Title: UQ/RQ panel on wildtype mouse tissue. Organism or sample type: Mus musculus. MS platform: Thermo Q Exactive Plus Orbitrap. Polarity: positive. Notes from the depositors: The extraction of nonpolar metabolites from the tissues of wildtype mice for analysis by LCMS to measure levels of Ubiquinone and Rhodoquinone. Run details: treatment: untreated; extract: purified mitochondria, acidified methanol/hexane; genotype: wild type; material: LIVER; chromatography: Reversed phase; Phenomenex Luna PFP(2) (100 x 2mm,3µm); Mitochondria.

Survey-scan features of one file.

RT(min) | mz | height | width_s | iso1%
5.45 | 667.7 | 1.6e4 | 4 | -
5.45 | 704.5 | 1.6e4 | 2 | -
5.45 | 758.6 | 1.3e4 | 29 | -
5.46 | 743.5 | 5.4e4 | 4 | 35
5.46 | 889.8 | 4.8e4 | 7 | -
5.46 | 744.5 | 4.7e4 | 7 | 24
5.46 | 628.5 | 3.7e4 | 6 | 45
5.46 | 993.7 | 3.1e4 | 9 | -
5.46 | 722.6 | 2.9e4 | 3 | -
5.46 | 854.7 | 1.9e4 | 22 | -
5.46 | 694.7 | 1.5e4 | 4 | -
5.47 | 681.5 | 9.6e4 | 4 | -
5.47 | 721.6 | 9.5e4 | 4 | 9
5.47 | 972.8 | 9.1e4 | 10 | -
5.47 | 977.7 | 7.2e4 | 9 | 51
5.47 | 610.6 | 5.5e4 | 14 | -
5.47 | 908.8 | 3.2e4 | 9 | -
5.47 | 811.7 | 1.8e4 | 20 | -
5.47 | 810.7 | 1.8e4 | 10 | -
5.47 | 860.7 | 1.6e4 | 5 | -
5.47 | 799.7 | 1.3e4 | 6 | -
5.48 | 882.8 | 1.6e4 | 7 | -
5.49 | 612.6 | 7.9e4 | 39 | -
5.49 | 644.5 | 4.6e4 | 13 | -
5.49 | 630.6 | 4.1e4 | 6 | -
5.49 | 743.5 | 3.9e4 | 5 | 49
5.49 | 981.7 | 3.9e4 | 6 | 76
5.49 | 766.5 | 3.6e4 | 20 | -
5.49 | 703.4 | 2.4e4 | 7 | -
5.49 | 785.6 | 2.2e4 | 15 | -
5.49 | 704.5 | 1.9e4 | 6 | 30
5.49 | 738.5 | 1.8e4 | 9 | -
5.49 | 696.6 | 1.8e4 | 3 | -
5.49 | 656.5 | 1.7e4 | 8 | -
5.49 | 784.6 | 1.7e4 | 12 | -
5.49 | 720.7 | 1.6e4 | 14 | -
5.50 | 628.5 | 4.6e4 | 18 | -
5.50 | 647.5 | 2.2e4 | 6 | -
5.50 | 806.7 | 1.7e4 | 8 | -
5.51 | 721.6 | 2.5e4 | 3 | -
5.51 | 637.6 | 1.5e4 | 7 | -
5.51 | 838.8 | 1.5e4 | 6 | -
5.52 | 813.6 | 5.2e4 | 2 | -
5.52 | 833.6 | 3.7e4 | 5 | -
5.54 | 818.6 | 5.7e4 | 2 | 64
5.54 | 631.6 | 3.2e4 | 8 | -
5.54 | 678.7 | 2.3e4 | 9 | -
5.54 | 703.5 | 2.2e4 | 5 | -
5.54 | 855.7 | 1.9e4 | 6 | -
5.54 | 683.6 | 1.8e4 | 9 | -
5.54 | 905.8 | 1.7e4 | 2 | -
5.54 | 857.7 | 1.6e4 | 12 | -
5.54 | 649.6 | 1.4e4 | 10 | -
5.55 | 881.7 | 2.0e4 | 6 | -
5.55 | 876.8 | 2.0e4 | 18 | -
5.55 | 778.7 | 1.3e4 | 9 | -
5.56 | 611.6 | 2.2e4 | 8 | -
5.56 | 629.5 | 1.7e4 | 4 | -
5.57 | 717.4 | 2.3e4 | 6 | 65
5.57 | 824.6 | 1.8e4 | 4 | -
5.57 | 755.7 | 1.3e4 | 11 | -
5.58 | 938.7 | 3.0e4 | 4 | -
5.59 | 613.6 | 3.3e4 | 9 | -
5.59 | 792.6 | 2.9e4 | 50 | -
5.60 | 873.7 | 6.7e4 | 11 | 56
5.60 | 996.8 | 5.1e4 | 9 | 75
5.60 | 847.7 | 3.4e4 | 9 | -
5.60 | 766.6 | 2.6e4 | 3 | 24
5.60 | 668.6 | 2.1e4 | 3 | -
5.60 | 696.7 | 1.7e4 | 7 | -
5.60 | 717.6 | 1.4e4 | 19 | -
5.61 | 842.7 | 7.2e4 | 9 | -
5.61 | 975.7 | 5.8e4 | 11 | 73
5.61 | 889.7 | 4.2e4 | 9 | -
5.61 | 647.6 | 2.2e4 | 4 | -
5.61 | 601.5 | 2.0e4 | 10 | -
5.61 | 881.7 | 1.7e4 | 3 | -
5.61 | 755.7 | 1.5e4 | 4 | -
5.62 | 991.7 | 4.6e4 | 11 | 71
5.62 | 622.7 | 4.3e4 | 6 | 41
5.62 | 851.7 | 1.3e4 | 12 | -
5.63 | 938.7 | 3.8e4 | 9 | -
5.63 | 638.7 | 2.8e4 | 6 | 58
5.63 | 690.7 | 1.3e4 | 7 | -
5.64 | 653.7 | 2.7e4 | 3 | -
5.64 | 668.6 | 2.5e4 | 4 | -
5.64 | 629.5 | 2.0e4 | 19 | -
5.64 | 704.5 | 1.9e4 | 4 | -
5.64 | 834.7 | 1.7e4 | 5 | 59
5.64 | 824.7 | 1.3e4 | 9 | -
5.64 | 855.7 | 1.3e4 | 5 | -
5.66 | 918.8 | 5.4e4 | 3 | -
5.66 | 600.5 | 3.4e4 | 4 | -
5.66 | 688.5 | 3.3e4 | 18 | -
5.66 | 632.5 | 3.3e4 | 7 | 46
5.66 | 942.8 | 3.0e4 | 6 | -
5.66 | 908.8 | 2.4e4 | 6 | -
5.66 | 686.6 | 1.4e4 | 9 | 61
5.67 | 603.5 | 9.9e4 | 12 | -
5.67 | 914.8 | 8.0e4 | 18 | -
5.67 | 890.8 | 7.8e4 | 4 | -
5.67 | 646.7 | 7.7e4 | 6 | 47
5.67 | 932.8 | 5.5e4 | 6 | -
5.67 | 866.8 | 3.0e4 | 6 | -
5.67 | 601.5 | 2.4e4 | 7 | -
5.67 | 964.8 | 1.5e4 | 18 | -
5.68 | 906.8 | 5.9e4 | 6 | -
5.68 | 917.8 | 4.3e4 | 6 | -
5.68 | 653.7 | 2.9e4 | 4 | -
5.68 | 716.5 | 2.6e4 | 16 | -
5.68 | 860.7 | 1.6e4 | 10 | -
5.68 | 813.7 | 1.4e4 | 9 | -
5.69 | 610.6 | 5.0e4 | 2 | -
5.69 | 910.7 | 4.9e4 | 10 | -
5.69 | 644.5 | 4.3e4 | 10 | -
5.69 | 606.5 | 3.0e4 | 4 | 47
5.69 | 697.6 | 1.9e4 | 4 | -
5.69 | 834.7 | 1.7e4 | 4 | 50
5.69 | 825.7 | 1.4e4 | 18 | -
5.69 | 776.7 | 1.4e4 | 20 | -
5.69 | 934.8 | 1.3e4 | 5 | -
5.70 | 892.8 | 5.7e4 | 7 | -
5.70 | 647.4 | 1.9e4 | 7 | -
5.71 | 845.7 | 6.7e4 | 6 | 64
5.71 | 862.8 | 6.2e4 | 4 | -
5.71 | 864.8 | 5.1e4 | 5 | -
5.71 | 675.6 | 1.7e4 | 6 | -
5.71 | 640.6 | 1.3e4 | 16 | -
5.72 | 766.5 | 3.9e4 | 7 | -
5.72 | 688.4 | 2.9e4 | 4 | -
5.72 | 857.8 | 2.2e4 | 12 | -
5.72 | 704.5 | 1.8e4 | 6 | -
5.73 | 632.6 | 7.8e4 | 11 | -
5.73 | 943.7 | 4.8e4 | 6 | -
5.73 | 630.6 | 4.0e4 | 15 | -
5.73 | 672.5 | 3.5e4 | 15 | -
5.73 | 613.6 | 3.2e4 | 7 | -
5.74 | 702.4 | 5.5e4 | 14 | 35
5.74 | 697.6 | 3.7e4 | 3 | -
5.74 | 631.6 | 2.7e4 | 7 | -
5.74 | 668.6 | 2.7e4 | 11 | 41
5.74 | 675.7 | 2.5e4 | 4 | 48
5.74 | 638.7 | 2.4e4 | 4 | -
5.74 | 720.7 | 1.9e4 | 5 | 49
5.74 | 994.7 | 1.9e4 | 15 | 50
5.74 | 653.7 | 1.7e4 | 2 | -
5.75 | 681.5 | 8.0e4 | 6 | -
5.75 | 692.7 | 5.2e4 | 6 | 49
5.76 | 943.7 | 6.4e4 | 5 | -
5.76 | 856.7 | 2.6e4 | 9 | -
5.76 | 882.7 | 1.9e4 | 11 | -
5.76 | 855.7 | 1.8e4 | 10 | -
5.76 | 810.7 | 1.8e4 | 15 | -
5.77 | 957.7 | 2.6e4 | 11 | -
5.77 | 838.8 | 1.5e4 | 10 | 77
5.79 | 809.7 | 2.4e4 | 6 | -
5.79 | 865.8 | 2.2e4 | 6 | -
5.79 | 853.7 | 1.6e4 | 10 | -
5.80 | 601.5 | 3.0e4 | 5 | -
5.80 | 631.6 | 2.0e4 | 9 | -
5.80 | 848.8 | 1.8e4 | 15 | -
5.80 | 855.7 | 1.4e4 | 14 | -
5.81 | 744.6 | 1.7e4 | 9 | -
5.81 | 687.5 | 1.4e4 | 15 | -
5.81 | 789.6 | 1.3e4 | 15 | -
5.82 | 634.5 | 5.1e4 | 3 | -
5.82 | 613.6 | 2.9e4 | 6 | -
5.83 | 974.8 | 4.0e4 | 15 | -
5.83 | 638.7 | 2.7e4 | 7 | -
5.83 | 669.4 | 2.7e4 | 138 | -
5.83 | 621.6 | 2.3e4 | 7 | -
5.83 | 738.5 | 2.1e4 | 22 | -
5.83 | 704.5 | 1.8e4 | 5 | -
5.83 | 611.6 | 1.8e4 | 7 | -
5.83 | 880.7 | 1.4e4 | 9 | -
5.83 | 801.6 | 1.3e4 | 31 | -
5.84 | 644.5 | 4.3e4 | 12 | -
5.84 | 601.5 | 3.4e4 | 4 | 33
5.84 | 903.7 | 3.1e4 | 9 | 65
5.84 | 647.5 | 3.1e4 | 7 | -
5.84 | 864.8 | 3.0e4 | 5 | -
5.84 | 684.6 | 2.4e4 | 2 | -
5.84 | 604.6 | 2.4e4 | 5 | -
5.84 | 649.5 | 1.7e4 | 5 | -
5.84 | 656.5 | 1.7e4 | 36 | -
5.84 | 700.6 | 1.7e4 | 18 | -
5.84 | 703.4 | 1.7e4 | 10 | -
5.84 | 717.6 | 1.4e4 | 12 | -
5.85 | 636.7 | 6.8e4 | 6 | 58
5.85 | 766.5 | 3.7e4 | 6 | -
5.85 | 623.5 | 1.3e4 | 4 | 55
5.86 | 983.7 | 8.0e4 | 7 | 60
5.86 | 600.5 | 3.6e4 | 22 | -
5.86 | 642.5 | 3.0e4 | 76 | -
5.86 | 978.8 | 2.2e4 | 15 | -
5.86 | 652.7 | 1.6e4 | 3 | -
5.87 | 620.5 | 8.6e4 | 3 | -
5.87 | 683.6 | 3.6e4 | 5 | -
5.87 | 613.6 | 2.8e4 | 4 | -
5.87 | 629.5 | 1.6e4 | 7 | -
